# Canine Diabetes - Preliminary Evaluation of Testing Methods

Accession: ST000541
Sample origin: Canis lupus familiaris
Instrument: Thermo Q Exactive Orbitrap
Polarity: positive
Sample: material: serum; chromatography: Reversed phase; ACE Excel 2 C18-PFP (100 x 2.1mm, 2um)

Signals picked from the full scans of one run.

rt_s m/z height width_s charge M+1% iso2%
911 438.2841 2.1e5 3 - - -
911 279.1585 1.9e5 6 - - -
911 407.7473 1.5e5 48 - - -
911 143.1063 9.6e4 6 - - -
911 351.3288 8.3e4 8 - - -
912 112.0503 1.3e5 13 - - -
913 439.3388 4.3e5 3 1 28 -
913 434.3826 2.7e5 3 - - -
913 417.3566 2.6e5 3 - - -
913 299.2573 1.0e5 5 - - -
914 91.0084 2.7e5 13 - - -
914 538.3858 1.9e5 6 1 24 -
914 149.0230 1.7e5 6 - - -
915 407.2784 7.4e5 4 1 26 -
915 429.2602 3.1e5 4 1 29 -
915 81.0447 3.1e5 5 - - -
915 424.3050 1.5e5 3 - - -
917 356.3514 2.8e5 3 1 28 -
917 338.3407 2.0e5 4 - - -
917 378.3338 8.7e4 3 - - -
918 81.5204 2.0e5 27 - - -
918 86.0793 1.2e5 11 - - -
919 89.5067 4.3e5 16 - - -
920 74.0601 4.7e5 137 - - -
920 394.3523 1.6e5 5 1 21 -
920 622.4063 1.1e5 11 1 40 -
920 111.0554 7.7e4 12 - - -
921 89.0081 4.4e5 8 - - -
921 766.5747 8.3e4 72 - - -
922 226.1585 3.3e5 3 - - -
922 432.7559 1.6e5 72 2 56 -
924 114.5179 8.3e4 8 - - -
925 350.3255 1.9e5 5 - - -
925 355.2812 9.3e4 4 - - -
925 119.0854 7.7e4 3 - - -
925 333.2993 7.4e4 4 - - -
926 94.0400 9.4e4 13 - - -
927 279.2313 2.4e5 4 - - -
927 251.2000 1.1e5 4 - - -
927 337.1465 1.1e5 3 - - -
